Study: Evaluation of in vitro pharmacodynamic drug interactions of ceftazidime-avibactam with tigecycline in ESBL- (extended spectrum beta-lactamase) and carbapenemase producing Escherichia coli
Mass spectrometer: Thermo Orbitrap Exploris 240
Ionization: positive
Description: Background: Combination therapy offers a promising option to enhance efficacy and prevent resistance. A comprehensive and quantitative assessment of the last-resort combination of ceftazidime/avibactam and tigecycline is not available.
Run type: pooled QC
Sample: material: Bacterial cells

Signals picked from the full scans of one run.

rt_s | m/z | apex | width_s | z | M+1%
382 | 574.344 | 3.8e6 | 10 | - | -
382 | 582.324 | 3.3e6 | 10 | 1 | 28
382 | 130.050 | 3.0e6 | 7 | - | -
382 | 444.245 | 1.1e6 | 10 | 1 | 20
382 | 191.118 | 1.1e6 | 5 | - | -
382 | 472.276 | 1.0e6 | 8 | - | -
382 | 212.037 | 1.0e6 | 6 | - | -
382 | 361.210 | 1.0e6 | 7 | - | -
382 | 217.146 | 7.5e5 | 13 | - | -
382 | 645.417 | 7.3e5 | 6 | - | -
382 | 238.120 | 6.5e5 | 7 | - | -
382 | 757.373 | 6.5e5 | 8 | 1 | 48
383 | 398.169 | 6.7e6 | 7 | 1 | 16
383 | 382.195 | 6.3e6 | 7 | 1 | 13
383 | 719.417 | 5.3e6 | 6 | 1 | 35
383 | 380.193 | 2.6e6 | 7 | 1 | 17
383 | 167.089 | 2.5e6 | 22 | - | -
383 | 741.399 | 1.6e6 | 7 | 1 | 38
383 | 638.339 | 1.1e6 | 7 | 1 | 49
383 | 675.391 | 6.8e5 | 9 | - | -
383 | 415.266 | 6.8e5 | 7 | - | -
384 | 592.355 | 1.0e6 | 6 | 1 | 26
384 | 74.059 | 8.2e5 | 12 | - | -
384 | 279.170 | 7.0e5 | 32 | - | -
384 | 187.144 | 5.9e6 | 13 | - | -
384 | 281.149 | 4.6e6 | 7 | 1 | 15
384 | 74.060 | 2.6e6 | 11 | - | -
384 | 234.146 | 2.1e6 | 10 | - | -
384 | 288.192 | 1.1e6 | 18 | - | -
384 | 238.107 | 1.0e6 | 7 | - | -
384 | 350.134 | 6.1e5 | 6 | - | -
385 | 90.055 | 2.6e6 | 18 | - | -
385 | 126.077 | 2.1e6 | 7 | - | -
385 | 315.222 | 1.1e6 | 23 | - | -
385 | 271.105 | 1.1e6 | 7 | - | -
386 | 255.131 | 3.8e6 | 8 | 1 | 10
386 | 120.065 | 2.3e6 | 118 | - | -
386 | 215.144 | 1.6e6 | 11 | - | -
386 | 366.202 | 1.5e6 | 6 | - | -
386 | 233.159 | 7.0e5 | 11 | - | -
386 | 106.050 | 6.3e5 | 50 | - | -
387 | 499.276 | 1.3e6 | 9 | 1 | 23
387 | 397.255 | 8.4e5 | 9 | - | -
387 | 102.055 | 7.6e5 | 23 | - | -
387 | 414.167 | 7.5e5 | 6 | - | -
387 | 488.253 | 7.3e5 | 21 | - | -
387 | 97.076 | 7.0e5 | 14 | - | -
387 | 374.174 | 6.7e5 | 6 | - | -
387 | 381.153 | 6.2e5 | 6 | - | -
388 | 430.140 | 6.2e5 | 5 | - | -
389 | 320.197 | 7.3e6 | 15 | - | -
389 | 346.197 | 1.3e6 | 12 | - | -
390 | 195.088 | 2.1e6 | 20 | 1 | 11
390 | 456.245 | 1.2e6 | 9 | 1 | 27
391 | 521.271 | 1.9e6 | 6 | 1 | 26
391 | 313.121 | 9.9e5 | 6 | - | -
391 | 419.250 | 8.7e5 | 7 | - | -
391 | 387.260 | 7.1e5 | 6 | 1 | 33
392 | 376.186 | 2.7e6 | 7 | 1 | 22
392 | 148.097 | 1.5e6 | 17 | - | -
392 | 416.179 | 1.4e6 | 6 | - | -
392 | 462.232 | 9.8e5 | 10 | - | -
392 | 556.333 | 6.8e5 | 13 | - | -
393 | 432.153 | 9.6e5 | 7 | - | -
393 | 598.318 | 7.9e5 | 10 | 1 | 33
394 | 331.197 | 4.0e6 | 7 | 1 | 17
394 | 412.182 | 2.1e6 | 7 | 1 | 21
394 | 369.153 | 1.2e6 | 6 | - | -
394 | 199.108 | 1.1e6 | 13 | - | -
394 | 353.179 | 1.1e6 | 8 | - | -
394 | 344.145 | 1.0e6 | 6 | - | -
394 | 175.108 | 8.1e5 | 9 | - | -
394 | 256.165 | 6.4e5 | 18 | - | -
395 | 245.161 | 2.0e6 | 6 | - | -
395 | 455.250 | 1.6e6 | 7 | - | -
395 | 529.261 | 1.2e6 | 6 | 1 | 24
395 | 241.154 | 9.5e5 | 53 | - | -
395 | 118.068 | 8.4e5 | 11 | - | -
395 | 366.213 | 7.2e5 | 31 | - | -
395 | 545.329 | 6.4e5 | 7 | - | -
396 | 118.083 | 2.4e6 | 10 | - | -
396 | 448.276 | 2.4e6 | 6 | - | -
396 | 83.049 | 1.4e6 | 5 | - | -
396 | 214.155 | 7.7e5 | 13 | - | -
397 | 529.297 | 3.5e6 | 7 | 1 | 25
397 | 551.280 | 6.6e5 | 8 | - | -
397 | 82.065 | 6.1e5 | 6 | - | -
397 | 421.265 | 2.7e6 | 6 | 1 | 25
397 | 403.255 | 1.2e6 | 7 | 1 | 22
397 | 435.281 | 1.0e6 | 6 | - | -
397 | 319.205 | 8.3e5 | 11 | - | -
397 | 433.266 | 6.7e5 | 7 | - | -
398 | 286.176 | 7.2e6 | 9 | 1 | 16
398 | 326.168 | 3.3e6 | 7 | 1 | 14
398 | 342.142 | 2.7e6 | 7 | 1 | 13
398 | 321.200 | 1.6e6 | 15 | - | -
398 | 119.083 | 1.5e6 | 12 | - | -
398 | 518.318 | 1.3e6 | 10 | - | -
398 | 308.158 | 1.2e6 | 7 | 1 | 18
398 | 324.132 | 1.0e6 | 6 | - | -
398 | 516.302 | 8.8e5 | 7 | - | -
398 | 607.365 | 6.8e5 | 5 | - | -
398 | 477.291 | 6.6e5 | 7 | - | -
399 | 316.186 | 7.4e6 | 30 | 1 | 19
399 | 401.155 | 1.4e6 | 5 | 1 | 34
399 | 380.179 | 1.4e6 | 5 | - | -
399 | 661.376 | 1.3e6 | 5 | 1 | 48
399 | 338.168 | 1.3e6 | 11 | 1 | 20
399 | 313.133 | 1.2e6 | 7 | 1 | 17
399 | 354.142 | 1.2e6 | 8 | - | -
399 | 245.149 | 9.4e5 | 25 | - | -
399 | 643.365 | 8.2e5 | 5 | - | -
399 | 340.184 | 7.0e5 | 9 | - | -
399 | 557.329 | 6.3e5 | 15 | - | -
399 | 518.234 | 6.2e5 | 5 | - | -
399 | 523.276 | 6.0e5 | 6 | - | -
400 | 318.202 | 5.2e6 | 11 | - | -
400 | 275.208 | 3.4e6 | 42 | - | -
400 | 76.094 | 2.8e6 | 13 | - | -
400 | 359.145 | 1.6e6 | 6 | 1 | 27
400 | 475.222 | 1.3e6 | 6 | - | -
400 | 530.318 | 8.8e5 | 20 | - | -
400 | 476.224 | 7.4e5 | 7 | - | -
400 | 245.124 | 7.1e5 | 19 | - | -
401 | 130.086 | 7.8e6 | 8 | 1 | 9
401 | 123.103 | 4.7e6 | 14 | - | -
401 | 300.203 | 4.2e6 | 10 | 1 | 16
401 | 553.334 | 2.3e6 | 19 | 1 | 33
401 | 429.271 | 1.7e6 | 6 | 1 | 26
401 | 156.077 | 1.2e6 | 10 | - | -
401 | 600.334 | 9.4e5 | 11 | 1 | 27
401 | 683.372 | 8.3e5 | 7 | - | -
401 | 84.081 | 6.9e5 | 48 | - | -
402 | 178.086 | 1.3e6 | 7 | - | -
402 | 228.418 | 7.4e5 | 10 | - | -
403 | 344.145 | 5.3e6 | 5 | 1 | 18
403 | 383.240 | 1.2e6 | 9 | - | -
403 | 312.166 | 1.2e6 | 6 | - | -
403 | 366.127 | 1.1e6 | 5 | - | -
404 | 198.124 | 5.6e6 | 10 | - | -
404 | 484.287 | 3.1e6 | 8 | 1 | 28
404 | 459.208 | 2.7e6 | 5 | - | -
404 | 305.113 | 1.7e6 | 5 | 1 | 22
404 | 118.090 | 1.3e6 | 11 | - | -
404 | 118.091 | 9.0e5 | 8 | - | -
404 | 70.064 | 7.5e5 | 7 | - | -
404 | 443.214 | 6.1e5 | 5 | - | -
405 | 483.169 | 9.1e5 | 5 | - | -
406 | 116.087 | 2.4e6 | 6 | - | -
406 | 116.103 | 1.3e6 | 18 | - | -
407 | 181.097 | 1.4e6 | 10 | - | -
407 | 431.250 | 9.3e5 | 6 | - | -
407 | 116.105 | 8.2e5 | 11 | - | -
408 | 292.165 | 5.2e6 | 8 | 1 | 18
408 | 260.160 | 5.1e6 | 6 | 1 | 10
408 | 375.224 | 1.4e6 | 6 | - | -
408 | 116.078 | 1.4e6 | 11 | - | -
408 | 282.142 | 1.2e6 | 5 | - | -
408 | 131.081 | 6.8e5 | 10 | - | -
409 | 519.253 | 3.0e6 | 14 | 1 | 26
409 | 116.065 | 1.6e6 | 15 | - | -
409 | 116.037 | 1.5e6 | 18 | - | -
409 | 376.190 | 1.5e6 | 7 | - | -
409 | 116.063 | 1.4e6 | 11 | - | -
409 | 535.227 | 1.3e6 | 6 | 1 | 29
409 | 516.218 | 9.6e5 | 6 | - | -
409 | 142.086 | 8.3e5 | 21 | - | -
410 | 274.176 | 7.3e6 | 6 | 1 | 13
410 | 461.260 | 6.3e6 | 5 | 1 | 23
410 | 228.145 | 5.1e6 | 7 | 1 | 10
410 | 330.202 | 3.4e6 | 6 | 1 | 28
410 | 200.114 | 3.1e6 | 6 | - | -
410 | 171.113 | 1.7e6 | 6 | - | -
410 | 296.158 | 1.3e6 | 6 | - | -
410 | 339.166 | 9.0e5 | 6 | - | -
410 | 483.242 | 7.5e5 | 4 | - | -
410 | 116.075 | 5.9e6 | 6 | - | -
410 | 116.054 | 4.9e6 | 4 | - | -
410 | 223.108 | 1.4e6 | 7 | - | -
410 | 199.144 | 1.2e6 | 5 | - | -
410 | 417.234 | 9.2e5 | 8 | - | -
410 | 71.062 | 9.1e5 | 14 | - | -
410 | 633.381 | 6.5e5 | 5 | - | -
410 | 353.182 | 6.3e5 | 6 | - | -
410 | 651.370 | 6.2e5 | 6 | - | -
411 | 116.053 | 5.2e6 | 12 | - | -
411 | 116.067 | 5.2e6 | 15 | - | -
411 | 286.212 | 4.6e6 | 7 | 1 | 19
411 | 412.190 | 1.2e6 | 6 | - | -
411 | 555.313 | 1.2e6 | 13 | - | -
411 | 570.324 | 8.0e5 | 6 | - | -
411 | 568.308 | 7.3e5 | 8 | - | -
412 | 381.153 | 1.1e6 | 11 | - | -
412 | 645.417 | 9.8e5 | 5 | - | -
412 | 361.209 | 8.0e5 | 8 | - | -
412 | 623.339 | 7.1e5 | 4 | - | -
413 | 121.087 | 7.5e6 | 16 | - | -
413 | 640.355 | 6.6e6 | 5 | 1 | 31
413 | 741.400 | 5.3e6 | 6 | 1 | 42
413 | 702.402 | 4.9e6 | 5 | 1 | 32
